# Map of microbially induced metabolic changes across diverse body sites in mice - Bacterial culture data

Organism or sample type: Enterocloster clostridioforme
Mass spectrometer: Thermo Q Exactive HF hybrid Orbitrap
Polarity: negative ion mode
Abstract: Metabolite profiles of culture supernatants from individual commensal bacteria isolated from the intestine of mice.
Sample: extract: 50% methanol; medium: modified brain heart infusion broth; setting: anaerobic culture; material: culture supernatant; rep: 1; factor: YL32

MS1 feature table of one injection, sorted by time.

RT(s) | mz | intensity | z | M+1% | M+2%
390 | 94.980 | 3.9e4 | - | - | -
390 | 112.995 | 2.3e4 | - | - | -
390 | 266.937 | 1.5e4 | - | - | -
390 | 162.967 | 1.5e4 | - | - | -
390 | 427.181 | 1.3e4 | - | - | -
390 | 391.207 | 9.3e3 | - | - | -
390 | 114.936 | 8.8e3 | - | - | -
391 | 478.850 | 4.9e4 | - | - | -
391 | 420.072 | 3.5e4 | - | - | -
391 | 636.816 | 2.8e4 | - | - | -
391 | 602.052 | 2.2e4 | - | - | -
391 | 368.178 | 2.2e4 | - | - | -
391 | 554.853 | 2.1e4 | - | - | -
391 | 180.927 | 1.7e4 | - | - | -
391 | 185.056 | 1.7e4 | - | - | -
391 | 501.030 | 1.5e4 | - | - | -
391 | 319.051 | 1.4e4 | - | - | -
391 | 494.824 | 1.3e4 | - | - | -
391 | 342.129 | 1.2e4 | - | - | -
391 | 349.897 | 1.1e4 | - | - | -
391 | 436.166 | 1.0e4 | - | - | -
391 | 507.905 | 8.7e3 | - | - | -
391 | 266.931 | 6.3e4 | - | - | -
391 | 365.056 | 5.7e4 | - | - | -
391 | 433.043 | 3.0e4 | - | - | -
391 | 112.977 | 2.5e4 | - | - | -
391 | 449.017 | 1.2e4 | - | - | -
391 | 381.030 | 1.2e4 | - | - | -
391 | 569.017 | 1.1e4 | - | - | -
391 | 517.004 | 9.5e3 | - | - | -
391 | 408.867 | 9.1e3 | - | - | -
392 | 112.962 | 7.8e4 | - | - | -
392 | 300.191 | 6.2e4 | 1 | 19 | -
392 | 129.962 | 3.1e4 | - | - | -
392 | 350.892 | 2.5e4 | - | - | -
392 | 112.977 | 2.4e4 | - | - | -
392 | 625.333 | 1.9e4 | - | - | -
392 | 426.836 | 1.4e4 | - | - | -
392 | 259.918 | 1.3e4 | - | - | -
392 | 212.920 | 1.2e4 | - | - | -
392 | 689.833 | 9.9e3 | - | - | -
392 | 234.831 | 9.6e3 | - | - | -
393 | 192.928 | 3.8e4 | - | - | -
393 | 123.911 | 3.2e4 | - | - | -
393 | 534.064 | 2.8e4 | - | - | -
393 | 352.085 | 2.6e4 | - | - | -
393 | 334.924 | 2.2e4 | - | - | -
393 | 550.038 | 1.5e4 | - | - | -
393 | 313.043 | 1.4e4 | - | - | -
393 | 399.090 | 1.2e4 | - | - | -
393 | 98.906 | 1.2e4 | - | - | -
393 | 504.033 | 1.2e4 | - | - | -
393 | 618.025 | 1.1e4 | - | - | -
393 | 698.785 | 1.0e4 | - | - | -
393 | 331.106 | 5.1e4 | 1 | 17 | -
393 | 112.991 | 2.7e4 | - | - | -
394 | 355.161 | 2.6e4 | - | - | -
394 | 198.944 | 1.6e4 | - | - | -
394 | 423.148 | 1.0e4 | - | - | -
394 | 265.936 | 3.8e4 | - | - | -
394 | 112.975 | 2.5e4 | - | - | -
394 | 432.855 | 2.5e4 | - | - | -
394 | 180.927 | 1.2e4 | - | - | -
394 | 420.139 | 1.1e4 | - | - | -
394 | 572.020 | 9.9e3 | - | - | -
395 | 280.907 | 8.8e4 | - | - | -
395 | 192.928 | 4.3e4 | - | - | -
395 | 364.868 | 1.8e4 | - | - | -
395 | 314.182 | 1.2e4 | - | - | -
395 | 130.963 | 1.0e4 | - | - | -
395 | 334.176 | 9.4e3 | - | - | -
396 | 466.077 | 6.8e4 | 1 | 15 | -
396 | 331.107 | 5.5e4 | 1 | 15 | -
396 | 213.123 | 4.5e4 | - | - | -
396 | 500.842 | 3.2e4 | - | - | -
396 | 268.176 | 3.0e4 | - | - | -
396 | 112.995 | 2.5e4 | - | - | -
396 | 256.093 | 2.4e4 | - | - | -
396 | 100.933 | 1.5e4 | - | - | -
396 | 281.110 | 1.4e4 | - | - | -
396 | 274.888 | 1.3e4 | - | - | -
396 | 190.842 | 1.0e4 | - | - | -
396 | 243.170 | 9.8e3 | - | - | -
396 | 542.244 | 9.3e3 | - | - | -
396 | 562.811 | 1.2e4 | - | - | -
398 | 112.977 | 2.1e4 | - | - | -
398 | 159.869 | 7.6e4 | - | - | -
398 | 112.963 | 7.5e4 | - | - | -
398 | 112.975 | 2.0e4 | - | - | -
398 | 329.110 | 1.9e4 | - | - | -
398 | 330.202 | 1.6e4 | - | - | -
398 | 542.827 | 1.0e4 | - | - | -
399 | 390.879 | 6.4e4 | - | - | -
399 | 442.892 | 5.1e4 | - | - | -
399 | 256.901 | 4.0e4 | - | - | -
399 | 316.873 | 3.9e4 | - | - | -
399 | 226.801 | 3.8e4 | - | - | -
399 | 324.888 | 3.7e4 | - | - | -
399 | 458.866 | 3.5e4 | - | - | -
399 | 376.902 | 3.4e4 | - | - | -
399 | 384.860 | 2.4e4 | - | - | -
399 | 92.920 | 2.4e4 | - | - | -
399 | 226.799 | 2.4e4 | - | - | -
399 | 338.865 | 2.2e4 | - | - | -
399 | 406.852 | 1.8e4 | - | - | -
399 | 228.797 | 1.4e4 | - | - | -
399 | 250.883 | 1.4e4 | - | - | -
399 | 474.839 | 1.4e4 | - | - | -
400 | 183.847 | 7.3e4 | - | - | -
400 | 292.805 | 7.1e4 | - | - | -
400 | 182.896 | 7.1e4 | - | - | -
400 | 92.910 | 7.0e4 | - | - | -
400 | 112.963 | 4.8e4 | - | - | -
400 | 246.872 | 4.7e4 | - | - | -
400 | 234.847 | 4.6e4 | - | - | -
400 | 248.886 | 3.4e4 | - | - | -
400 | 138.906 | 3.2e4 | - | - | -
400 | 362.789 | 2.7e4 | - | - | -
400 | 360.792 | 2.5e4 | - | - | -
400 | 102.937 | 2.4e4 | - | - | -
400 | 404.774 | 1.9e4 | - | - | -
400 | 406.771 | 1.8e4 | - | - | -
400 | 464.729 | 1.4e4 | - | - | -
400 | 404.684 | 7.2e4 | - | - | -
400 | 127.870 | 5.6e4 | - | - | -
400 | 261.123 | 5.1e4 | - | - | -
400 | 236.844 | 4.8e4 | - | - | -
400 | 296.799 | 3.9e4 | - | - | -
400 | 397.244 | 2.9e4 | - | - | -
400 | 410.719 | 2.8e4 | - | - | -
400 | 414.667 | 2.7e4 | - | - | -
400 | 336.713 | 1.7e4 | - | - | -
400 | 310.776 | 1.5e4 | - | - | -
400 | 160.828 | 1.5e4 | - | - | -
400 | 199.752 | 1.4e4 | - | - | -
400 | 74.962 | 1.2e4 | - | - | -
401 | 228.812 | 8.9e4 | - | - | -
401 | 398.693 | 5.5e4 | - | - | -
401 | 360.703 | 5.3e4 | - | - | -
401 | 478.617 | 3.5e4 | - | - | -
401 | 440.678 | 3.3e4 | - | - | -
401 | 166.836 | 3.2e4 | - | - | -
401 | 220.797 | 2.8e4 | - | - | -
401 | 355.160 | 2.7e4 | - | - | -
401 | 506.624 | 2.5e4 | - | - | -
401 | 184.831 | 2.0e4 | - | - | -
401 | 286.139 | 1.7e4 | - | - | -
401 | 120.928 | 1.4e4 | - | - | -
401 | 492.593 | 1.3e4 | - | - | -
401 | 308.779 | 1.3e4 | - | - | -
401 | 551.908 | 1.3e4 | - | - | -
401 | 618.547 | 1.2e4 | - | - | -
401 | 162.852 | 1.1e4 | - | - | -
401 | 316.721 | 1.1e4 | - | - | -
401 | 494.591 | 1.1e4 | - | - | -
401 | 388.710 | 8.0e4 | - | - | -
401 | 444.672 | 7.9e4 | - | - | -
401 | 170.854 | 6.6e4 | - | - | -
401 | 416.664 | 6.2e4 | - | - | -
401 | 476.620 | 4.4e4 | - | - | -
401 | 474.622 | 4.3e4 | - | - | -
401 | 112.897 | 4.2e4 | - | - | -
401 | 166.834 | 3.9e4 | - | - | -
401 | 464.640 | 3.2e4 | - | - | -
401 | 332.749 | 3.0e4 | - | - | -
401 | 592.536 | 3.0e4 | - | - | -
401 | 242.789 | 2.9e4 | - | - | -
401 | 391.137 | 2.7e4 | - | - | -
401 | 514.610 | 2.5e4 | - | - | -
401 | 265.850 | 2.3e4 | - | - | -
401 | 218.799 | 2.0e4 | - | - | -
401 | 455.690 | 1.9e4 | - | - | -
401 | 480.614 | 1.7e4 | - | - | -
401 | 451.965 | 1.6e4 | - | - | -
401 | 513.648 | 1.4e4 | - | - | -
401 | 136.894 | 1.3e4 | - | - | -
401 | 495.678 | 1.3e4 | - | - | -
401 | 263.844 | 1.3e4 | - | - | -
401 | 492.719 | 1.3e4 | - | - | -
401 | 453.197 | 1.2e4 | - | - | -
401 | 374.679 | 1.2e4 | - | - | -
402 | 120.927 | 7.2e4 | - | - | -
402 | 380.030 | 7.0e4 | - | - | -
402 | 302.744 | 6.9e4 | - | - | -
402 | 516.607 | 6.7e4 | - | - | -
402 | 382.719 | 6.4e4 | - | - | -
402 | 576.562 | 5.5e4 | - | - | -
402 | 500.633 | 4.8e4 | - | - | -
402 | 356.709 | 4.1e4 | - | - | -
402 | 274.791 | 3.8e4 | - | - | -
402 | 82.972 | 3.7e4 | - | - | -
402 | 406.681 | 2.4e4 | - | - | -
402 | 182.834 | 2.1e4 | - | - | -
402 | 348.723 | 1.8e4 | - | - | -
402 | 177.859 | 1.6e4 | - | - | -
402 | 244.786 | 1.6e4 | - | - | -
402 | 205.886 | 1.6e4 | - | - | -
402 | 553.905 | 1.6e4 | - | - | -
402 | 199.856 | 1.6e4 | - | - | -
402 | 437.719 | 1.4e4 | - | - | -
402 | 472.625 | 1.4e4 | - | - | -
402 | 174.860 | 1.4e4 | - | - | -
402 | 511.920 | 1.4e4 | - | - | -
402 | 211.873 | 1.3e4 | - | - | -
402 | 453.693 | 1.3e4 | - | - | -
402 | 439.716 | 1.2e4 | - | - | -
402 | 434.635 | 1.2e4 | - | - | -
402 | 213.870 | 1.1e4 | - | - | -
402 | 289.889 | 1.1e4 | - | - | -
402 | 497.675 | 1.0e4 | - | - | -
402 | 352.687 | 1.0e4 | - | - | -
402 | 696.473 | 9.8e3 | - | - | -
403 | 442.675 | 8.4e4 | - | - | -
403 | 346.726 | 8.0e4 | - | - | -
403 | 358.706 | 7.5e4 | - | - | -
403 | 298.750 | 6.4e4 | - | - | -
403 | 446.669 | 6.2e4 | - | - | -
403 | 504.627 | 4.8e4 | - | - | -
403 | 437.988 | 4.2e4 | - | - | -
403 | 560.588 | 3.6e4 | - | - | -
403 | 532.581 | 3.6e4 | - | - | -
403 | 420.658 | 3.6e4 | - | - | -
403 | 534.578 | 3.5e4 | - | - | -
403 | 558.591 | 3.3e4 | - | - | -
403 | 522.598 | 3.2e4 | - | - | -
403 | 536.575 | 3.2e4 | - | - | -
403 | 590.539 | 2.4e4 | - | - | -
403 | 538.572 | 2.2e4 | - | - | -
403 | 164.874 | 2.2e4 | - | - | -
403 | 596.531 | 2.1e4 | - | - | -
403 | 222.794 | 1.4e4 | - | - | -
403 | 632.524 | 1.3e4 | - | - | -
403 | 694.476 | 1.3e4 | - | - | -
403 | 524.595 | 1.2e4 | - | - | -
403 | 478.147 | 1.2e4 | - | - | -
403 | 170.855 | 1.1e4 | - | - | -
403 | 117.928 | 9.5e3 | - | - | -
403 | 518.604 | 7.8e4 | - | - | -
403 | 462.643 | 6.9e4 | - | - | -
403 | 578.559 | 5.5e4 | - | - | -
403 | 418.661 | 5.2e4 | - | - | -
403 | 156.877 | 4.4e4 | - | - | -
403 | 136.861 | 4.1e4 | - | - | -
403 | 456.652 | 3.6e4 | - | - | -
403 | 574.565 | 3.4e4 | - | - | -
403 | 594.533 | 3.2e4 | - | - | -
403 | 322.935 | 3.0e4 | - | - | -
403 | 580.557 | 2.9e4 | - | - | -
403 | 493.950 | 2.8e4 | - | - | -
403 | 498.636 | 2.2e4 | - | - | -
403 | 636.518 | 2.2e4 | - | - | -
403 | 362.700 | 2.2e4 | - | - | -
403 | 304.741 | 2.1e4 | - | - | -
403 | 240.792 | 2.0e4 | - | - | -
403 | 230.809 | 1.9e4 | - | - | -
403 | 205.840 | 1.6e4 | - | - | -
403 | 432.638 | 1.3e4 | - | - | -
403 | 159.844 | 1.3e4 | - | - | -
403 | 530.584 | 1.2e4 | - | - | -
403 | 376.677 | 1.2e4 | - | - | -
403 | 509.923 | 1.2e4 | - | - | -
403 | 490.596 | 1.2e4 | - | - | -
403 | 620.544 | 1.1e4 | - | - | -
404 | 214.835 | 8.3e4 | - | - | -
404 | 92.944 | 8.0e4 | - | - | -
404 | 502.630 | 6.8e4 | - | - | -
404 | 520.601 | 5.3e4 | - | - | -
404 | 221.902 | 3.5e4 | - | - | -
404 | 562.585 | 3.4e4 | - | - | -
404 | 215.032 | 3.2e4 | - | - | -
404 | 390.707 | 2.8e4 | - | - | -
404 | 217.864 | 2.5e4 | - | - | -
404 | 448.666 | 2.4e4 | - | - | -
404 | 200.047 | 2.1e4 | - | - | -
404 | 164.796 | 2.1e4 | - | - | -
404 | 564.582 | 1.9e4 | - | - | -
404 | 634.521 | 1.8e4 | - | - | -
404 | 180.859 | 1.7e4 | - | - | -
404 | 92.921 | 1.6e4 | - | - | -
404 | 652.492 | 1.5e4 | - | - | -
404 | 456.698 | 1.4e4 | - | - | -
404 | 398.739 | 1.4e4 | - | - | -
404 | 638.515 | 1.4e4 | - | - | -
404 | 178.858 | 1.3e4 | - | - | -
404 | 217.029 | 1.3e4 | - | - | -
404 | 550.552 | 1.3e4 | - | - | -
404 | 582.553 | 1.2e4 | - | - | -
404 | 328.113 | 1.1e4 | - | - | -
404 | 291.943 | 9.4e3 | - | - | -
404 | 552.549 | 9.4e3 | - | - | -
404 | 336.787 | 8.0e4 | - | - | -
404 | 224.026 | 3.4e4 | - | - | -
404 | 215.867 | 3.4e4 | - | - | -
404 | 326.909 | 2.7e4 | - | - | -
404 | 429.197 | 2.5e4 | - | - | -
404 | 299.972 | 2.4e4 | - | - | -
404 | 290.765 | 2.2e4 | - | - | -
404 | 412.716 | 2.1e4 | - | - | -
404 | 310.000 | 1.9e4 | - | - | -
404 | 382.027 | 1.8e4 | - | - | -
404 | 521.184 | 1.8e4 | - | - | -
404 | 455.860 | 1.6e4 | - | - | -
404 | 147.044 | 1.6e4 | - | - | -
404 | 177.912 | 1.5e4 | - | - | -
404 | 223.899 | 1.4e4 | - | - | -
404 | 182.861 | 1.2e4 | - | - | -
404 | 453.962 | 1.2e4 | - | - | -
404 | 472.671 | 9.4e3 | - | - | -
405 | 354.758 | 3.1e4 | - | - | -
405 | 495.947 | 2.8e4 | - | - | -
405 | 290.016 | 2.3e4 | - | - | -
405 | 248.032 | 2.1e4 | - | - | -
405 | 92.933 | 1.7e4 | - | - | -
405 | 92.935 | 1.4e4 | - | - | -
405 | 165.018 | 1.2e4 | - | - | -
405 | 419.155 | 1.2e4 | - | - | -
405 | 301.969 | 1.0e4 | - | - | -
406 | 452.703 | 2.9e4 | - | - | -
406 | 324.912 | 2.4e4 | - | - | -
406 | 287.077 | 1.1e4 | - | - | -
406 | 298.796 | 9.3e3 | - | - | -
406 | 289.943 | 5.5e4 | - | - | -
406 | 94.942 | 4.8e4 | - | - | -
406 | 183.847 | 4.5e4 | - | - | -
406 | 162.877 | 4.5e4 | - | - | -
406 | 300.045 | 3.7e4 | - | - | -
406 | 185.844 | 2.6e4 | - | - | -
406 | 321.074 | 2.0e4 | - | - | -
406 | 279.987 | 1.3e4 | - | - | -
406 | 555.902 | 1.3e4 | - | - | -
406 | 426.693 | 8.8e3 | - | - | -
407 | 94.907 | 6.1e4 | - | - | -
407 | 338.784 | 4.9e4 | - | - | -
407 | 435.991 | 4.8e4 | - | - | -
407 | 112.963 | 4.6e4 | - | - | -
407 | 291.940 | 3.4e4 | - | - | -
407 | 84.009 | 3.2e4 | - | - | -
407 | 350.763 | 3.0e4 | - | - | -
407 | 204.042 | 2.8e4 | - | - | -
407 | 102.937 | 2.7e4 | - | - | -
407 | 396.742 | 2.4e4 | - | - | -
407 | 341.145 | 2.1e4 | - | - | -
407 | 394.006 | 1.7e4 | - | - | -
407 | 358.003 | 1.2e4 | - | - | -
407 | 356.755 | 1.1e4 | - | - | -
407 | 222.867 | 6.2e4 | - | - | -
407 | 300.119 | 5.7e4 | - | - | -
407 | 352.761 | 4.4e4 | - | - | -
407 | 92.945 | 3.0e4 | - | - | -
407 | 489.270 | 2.7e4 | - | - | -
407 | 282.822 | 2.3e4 | - | - | -
407 | 92.920 | 2.2e4 | - | - | -
407 | 336.095 | 2.2e4 | - | - | -
407 | 392.748 | 2.1e4 | - | - | -
407 | 470.674 | 2.1e4 | - | - | -
407 | 525.246 | 2.0e4 | - | - | -
407 | 340.781 | 1.9e4 | - | - | -
407 | 633.323 | 1.7e4 | 1 | 56 | -
407 | 168.875 | 1.5e4 | - | - | -
407 | 439.985 | 1.5e4 | - | - | -
407 | 302.149 | 1.3e4 | - | - | -
407 | 206.039 | 1.2e4 | - | - | -
407 | 176.888 | 1.2e4 | - | - | -
407 | 450.706 | 1.0e4 | - | - | -
407 | 104.933 | 9.6e3 | - | - | -
408 | 454.701 | 2.4e4 | - | - | -
408 | 388.160 | 1.1e4 | - | - | -
409 | 92.911 | 5.4e4 | - | - | -
409 | 334.790 | 5.0e4 | - | - | -
409 | 94.908 | 3.0e4 | - | - | -
409 | 102.976 | 2.4e4 | - | - | -
409 | 290.927 | 2.0e4 | - | - | -
409 | 468.677 | 1.7e4 | - | - | -
409 | 124.885 | 1.2e4 | - | - | -
409 | 315.035 | 8.4e4 | 1 | 11 | 37
409 | 330.202 | 6.9e4 | 1 | 21 | -
409 | 346.815 | 5.5e4 | - | - | -
409 | 344.818 | 5.4e4 | - | - | -
409 | 453.192 | 5.3e4 | - | - | -
409 | 394.745 | 4.2e4 | - | - | -
409 | 337.017 | 3.5e4 | - | - | -
409 | 366.178 | 3.2e4 | - | - | -
409 | 348.812 | 2.9e4 | - | - | -
409 | 279.058 | 2.7e4 | - | - | -
409 | 404.774 | 2.4e4 | - | - | -
409 | 402.777 | 2.3e4 | - | - | -
409 | 325.064 | 2.2e4 | - | - | -
409 | 406.771 | 2.2e4 | - | - | -
409 | 164.909 | 1.7e4 | - | - | -
409 | 455.189 | 1.7e4 | - | - | -
409 | 462.732 | 1.7e4 | - | - | -
409 | 364.786 | 1.6e4 | - | - | -
409 | 394.975 | 1.6e4 | - | - | -
409 | 368.175 | 1.5e4 | - | - | -
409 | 357.213 | 1.5e4 | - | - | -
409 | 464.729 | 1.5e4 | - | - | -
409 | 478.706 | 1.3e4 | - | - | -
409 | 557.315 | 1.3e4 | - | - | -
409 | 418.751 | 1.2e4 | - | - | -
409 | 339.014 | 1.1e4 | - | - | -
